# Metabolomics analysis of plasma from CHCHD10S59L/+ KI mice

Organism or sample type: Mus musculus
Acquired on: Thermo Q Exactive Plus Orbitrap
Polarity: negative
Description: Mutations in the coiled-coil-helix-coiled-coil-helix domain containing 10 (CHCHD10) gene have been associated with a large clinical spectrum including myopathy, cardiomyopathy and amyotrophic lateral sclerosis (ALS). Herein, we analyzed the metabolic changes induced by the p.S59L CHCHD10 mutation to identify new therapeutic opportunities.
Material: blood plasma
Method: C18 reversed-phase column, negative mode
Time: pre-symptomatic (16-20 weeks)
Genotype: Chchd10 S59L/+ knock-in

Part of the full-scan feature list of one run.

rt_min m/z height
0.95 259.023 8.5e5
0.95 261.806 7.9e5
0.95 319.812 6.0e5
0.95 333.004 5.2e5
0.95 176.056 4.7e5
0.95 178.884 4.6e5
0.95 301.045 4.4e5
0.95 98.973 4.0e5
0.95 323.027 3.8e5
0.95 176.019 3.8e5
0.95 454.986 3.6e5
0.95 308.099 3.2e5
0.95 272.089 2.9e5
0.95 179.019 2.8e5
0.95 115.086 2.3e5
0.95 290.862 2.3e5
0.95 212.887 1.5e5
0.95 255.028 1.5e5
0.96 102.018 9.8e5
0.96 199.969 8.8e5
0.96 122.975 6.2e5
0.96 185.056 4.7e5
0.96 188.866 3.8e5
0.96 221.030 3.3e5
0.96 136.917 3.1e5
0.96 339.001 3.0e5
0.96 360.999 2.6e5
0.96 225.828 2.5e5
0.96 446.673 1.7e5
0.96 151.873 1.6e5
0.96 219.839 1.5e5
0.96 229.012 7.2e5
0.96 154.868 4.3e5
0.96 219.014 3.3e5
0.96 197.881 1.9e5
0.97 202.802 4.1e5
0.97 289.068 4.5e5
0.97 740.316 1.9e5
0.97 144.869 1.8e5
0.98 152.871 2.1e5
0.98 168.831 2.4e5
0.98 381.032 1.5e5
0.98 177.844 6.3e5
0.98 351.958 3.8e5
0.98 295.737 3.5e5
0.98 201.051 1.9e5
0.99 299.029 7.4e5
0.99 149.045 5.0e5
0.99 127.869 3.2e5
0.99 359.050 3.2e5
0.99 181.838 2.1e5
0.99 146.866 2.0e5
0.99 82.971 1.7e5
0.99 331.948 3.0e5
0.99 249.789 1.7e5
1.00 349.961 1.0e6
1.00 283.055 8.8e5
1.00 163.846 8.6e5
1.00 166.835 5.0e5
1.00 125.872 3.9e5
1.00 190.972 2.3e5
1.00 247.750 1.8e5
1.00 295.853 1.8e5
1.00 195.739 1.5e5
1.00 215.868 9.5e5
1.00 176.836 7.3e5
1.00 285.708 6.4e5
1.00 211.805 6.3e5
1.00 297.734 4.5e5
1.00 283.710 3.4e5
1.00 299.731 3.2e5
1.00 162.835 2.8e5
1.00 80.974 2.7e5
1.00 221.902 2.0e5
1.00 197.735 2.0e5
1.00 211.831 2.0e5
1.00 159.844 1.6e5
1.01 122.893 8.8e5
1.01 207.811 7.1e5
1.01 217.865 6.2e5
1.01 287.706 6.2e5
1.01 257.879 4.3e5
1.01 124.890 3.3e5
1.01 289.703 2.9e5
1.01 173.056 2.8e5
1.01 251.787 2.3e5
1.01 110.984 2.1e5
1.01 189.870 1.5e5
1.01 237.765 3.7e5
1.01 259.876 3.2e5
1.01 161.842 2.9e5
1.01 244.756 1.9e5
1.01 293.856 1.7e5
1.02 411.043 4.3e5
1.02 152.995 3.1e5
1.02 173.842 3.6e5
1.02 351.022 3.2e5
1.03 379.972 7.8e5
1.03 118.898 3.7e5
1.03 346.090 2.7e5
1.03 643.113 2.3e5
1.03 88.038 5.9e5
1.03 348.999 5.4e5
1.03 138.970 2.9e5
1.03 131.034 2.0e5
1.04 672.063 8.5e5
1.04 117.918 3.3e5
1.04 381.969 2.9e5
1.04 118.997 8.7e5
1.04 72.992 6.1e5
1.04 94.980 3.2e5
1.04 122.975 6.0e5
1.04 118.898 2.8e5
1.04 175.072 2.5e5
1.04 463.098 2.5e5
1.05 96.959 9.8e5
1.05 223.046 8.2e5
1.05 71.012 3.8e5
1.05 87.031 2.7e5
1.05 154.998 2.5e5
1.05 635.094 2.8e5
1.05 86.022 2.4e5
1.06 426.985 6.0e5
1.06 291.478 4.4e5
1.06 114.054 3.4e5
1.06 111.008 8.1e5
1.06 86.023 5.2e5
1.06 140.985 3.5e5
1.06 740.325 3.4e5
1.07 641.091 8.8e5
1.07 640.097 6.7e5
1.07 290.692 5.1e5
1.07 658.069 9.8e5
1.07 415.067 9.3e5
1.07 674.042 6.7e5
1.07 418.086 5.2e5
1.07 113.925 4.3e5
1.07 247.058 4.2e5
1.07 94.980 2.9e5
1.08 147.029 3.1e5
1.08 607.133 5.2e5
1.08 129.018 4.8e5
1.09 88.039 1.0e6
1.09 586.182 4.6e5
1.09 291.477 4.2e5
1.10 99.008 2.4e5
1.10 551.149 3.1e5
1.11 171.077 3.3e5
1.11 86.023 5.0e5
1.12 129.018 3.2e5
1.12 234.081 2.7e5
1.12 161.008 7.5e5
1.12 135.029 5.2e5
1.13 168.980 5.5e5
1.13 219.014 8.3e5
1.13 553.165 4.4e5
1.13 740.423 3.7e5
1.13 78.971 2.2e5
1.14 239.077 5.9e5
1.14 290.944 4.9e5
1.14 114.933 4.2e5
1.14 94.980 3.7e5
1.15 386.034 9.9e5
1.15 104.927 6.8e5
1.15 291.223 5.2e5
1.15 163.024 8.0e5
1.15 627.092 6.4e5
1.15 101.046 2.6e5
1.16 190.035 7.8e5
1.16 290.692 4.8e5
1.16 221.030 4.7e5
1.16 101.023 4.1e5
1.16 116.034 1.0e6
1.16 148.043 4.6e5
1.17 248.097 5.7e5
1.18 259.058 6.0e5
1.18 86.023 5.6e5
1.18 179.055 4.1e5
1.18 103.002 3.3e5
1.18 177.040 3.6e5
1.19 233.030 5.8e5
1.19 147.029 3.5e5
1.20 207.051 3.3e5
1.20 88.987 8.0e5
1.20 87.031 2.8e5
1.20 174.040 5.9e5
1.20 111.019 5.5e5
1.20 117.018 3.1e5
1.20 114.054 3.0e5
1.21 291.477 6.6e5
1.21 285.074 5.5e5
1.21 59.011 4.7e5
1.21 418.964 4.4e5
1.23 60.595 5.3e5
1.23 72.896 3.6e5
1.23 145.097 6.7e5
1.23 204.950 4.0e5
1.23 113.925 3.7e5
1.24 71.012 9.2e5
1.24 187.072 9.1e5
